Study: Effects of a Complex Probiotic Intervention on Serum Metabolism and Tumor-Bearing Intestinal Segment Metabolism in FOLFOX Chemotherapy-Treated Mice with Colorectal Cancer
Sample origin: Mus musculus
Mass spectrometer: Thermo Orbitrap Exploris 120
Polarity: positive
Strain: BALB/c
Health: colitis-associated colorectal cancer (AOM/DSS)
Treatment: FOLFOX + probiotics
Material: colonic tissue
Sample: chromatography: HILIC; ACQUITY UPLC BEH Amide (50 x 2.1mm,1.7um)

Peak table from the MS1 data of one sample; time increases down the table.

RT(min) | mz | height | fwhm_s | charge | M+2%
3.21 | 70.065 | 2.2e6 | 3 | 1 | -
3.21 | 112.087 | 2.2e6 | 14 | 1 | 5
3.21 | 283.062 | 1.9e6 | 3 | 1 | 10
3.21 | 184.090 | 1.9e6 | 3 | 1 | -
3.21 | 148.097 | 1.6e6 | 10 | 1 | -
3.21 | 199.119 | 1.6e6 | 3 | 1 | 62
3.21 | 127.097 | 7.8e5 | 11 | - | -
3.21 | 171.149 | 7.7e5 | 14 | - | -
3.21 | 228.080 | 5.3e5 | 3 | - | -
3.21 | 99.092 | 4.8e5 | 14 | - | -
3.21 | 216.868 | 3.9e5 | 10 | - | -
3.21 | 150.038 | 3.8e5 | 6 | - | -
3.21 | 157.097 | 3.4e5 | 3 | - | -
3.21 | 120.066 | 3.1e5 | 3 | - | -
3.21 | 362.109 | 2.5e5 | 3 | - | -
3.21 | 120.097 | 2.4e5 | 15 | - | -
3.21 | 194.117 | 1.9e5 | 7 | - | -
3.22 | 188.176 | 2.4e6 | 14 | 1 | -
3.22 | 83.060 | 2.1e6 | 12 | - | -
3.22 | 118.086 | 1.8e6 | 11 | 1 | 5
3.22 | 74.096 | 1.2e6 | 11 | - | -
3.22 | 75.055 | 9.3e5 | 11 | - | -
3.22 | 97.076 | 8.1e5 | 8 | - | -
3.22 | 181.028 | 8.0e5 | 14 | 1 | -
3.22 | 120.011 | 6.7e5 | 5 | - | -
3.22 | 143.081 | 5.5e5 | 4 | - | -
3.22 | 207.097 | 5.3e5 | 3 | - | -
3.22 | 127.123 | 5.3e5 | 12 | - | -
3.22 | 156.149 | 5.2e5 | 14 | - | -
3.22 | 375.199 | 4.6e5 | 6 | - | -
3.22 | 205.118 | 4.4e5 | 9 | - | -
3.22 | 117.102 | 4.2e5 | 14 | - | -
3.22 | 225.207 | 4.1e5 | 9 | - | -
3.22 | 294.181 | 2.7e5 | 3 | - | -
3.22 | 172.072 | 2.7e5 | 3 | - | -
3.22 | 100.075 | 2.5e5 | 9 | - | -
3.22 | 88.087 | 2.5e5 | 8 | - | -
3.22 | 300.811 | 2.4e5 | 12 | - | -
3.22 | 177.125 | 2.2e5 | 3 | - | -
3.22 | 168.077 | 2.0e5 | 7 | - | -
3.22 | 174.149 | 1.9e5 | 3 | - | -
3.23 | 109.076 | 2.6e6 | 6 | 1 | -
3.23 | 140.002 | 8.9e5 | 13 | - | -
3.23 | 230.186 | 6.9e5 | 5 | 1 | -
3.23 | 516.314 | 2.7e5 | 3 | - | -
3.23 | 120.106 | 2.6e5 | 8 | - | -
3.23 | 140.118 | 2.4e5 | 8 | - | -
3.23 | 74.071 | 2.3e5 | 14 | - | -
3.23 | 85.076 | 2.3e5 | 8 | - | -
3.24 | 165.051 | 1.7e6 | 13 | - | -
3.24 | 241.155 | 1.4e6 | 14 | - | -
3.24 | 216.123 | 5.7e5 | 3 | - | -
3.24 | 88.112 | 4.0e5 | 10 | - | -
3.24 | 90.091 | 3.0e5 | 10 | - | -
3.24 | 242.150 | 2.6e5 | 4 | - | -
3.24 | 167.048 | 2.5e5 | 13 | - | -
3.24 | 151.061 | 2.4e5 | 14 | - | -
3.24 | 182.081 | 2.2e5 | 13 | - | -
3.24 | 179.118 | 2.2e5 | 8 | - | -
3.24 | 266.055 | 1.9e5 | 3 | - | -
3.24 | 216.134 | 1.9e5 | 8 | - | -
3.25 | 144.982 | 7.7e5 | 8 | - | -
3.25 | 320.163 | 6.2e5 | 3 | - | -
3.25 | 152.070 | 3.3e5 | 8 | - | -
3.25 | 229.155 | 3.3e5 | 14 | - | -
3.25 | 124.024 | 3.3e5 | 11 | - | -
3.25 | 222.988 | 2.8e5 | 4 | - | -
3.25 | 102.128 | 2.2e5 | 12 | - | -
3.25 | 360.955 | 1.9e5 | 5 | - | -
3.27 | 121.105 | 2.0e6 | 15 | - | -
3.27 | 147.076 | 2.0e6 | 4 | 1 | -
3.27 | 145.108 | 1.9e6 | 8 | 1 | 7
3.27 | 114.066 | 1.4e6 | 11 | 1 | -
3.27 | 292.175 | 9.6e5 | 3 | - | -
3.27 | 160.108 | 4.8e5 | 4 | - | -
3.27 | 215.139 | 4.7e5 | 8 | - | -
3.27 | 162.899 | 4.6e5 | 13 | - | -
3.27 | 315.177 | 3.9e5 | 4 | - | -
3.27 | 84.081 | 3.8e5 | 9 | - | -
3.27 | 146.980 | 3.8e5 | 8 | - | -
3.27 | 114.055 | 3.0e5 | 8 | - | -
3.27 | 282.839 | 2.8e5 | 5 | - | -
3.27 | 257.113 | 2.6e5 | 3 | - | -
3.27 | 106.086 | 2.5e5 | 8 | - | -
3.27 | 111.055 | 2.1e5 | 8 | - | -
3.27 | 129.102 | 1.9e5 | 12 | - | -
3.27 | 314.171 | 1.9e5 | 3 | - | -
3.28 | 182.092 | 2.2e6 | 3 | - | -
3.28 | 276.166 | 2.0e6 | 3 | - | -
3.28 | 128.070 | 1.8e6 | 4 | 1 | -
3.28 | 72.081 | 1.6e6 | 8 | - | -
3.28 | 89.107 | 1.1e6 | 8 | - | -
3.28 | 288.203 | 9.5e5 | 4 | 1 | -
3.28 | 78.956 | 9.0e5 | 4 | - | -
3.28 | 213.123 | 7.1e5 | 6 | - | -
3.28 | 317.193 | 5.9e5 | 4 | - | -
3.28 | 258.144 | 4.7e5 | 3 | - | -
3.28 | 274.274 | 4.4e5 | 12 | - | -
3.28 | 86.096 | 4.4e5 | 9 | - | -
3.28 | 270.121 | 4.3e5 | 3 | - | -
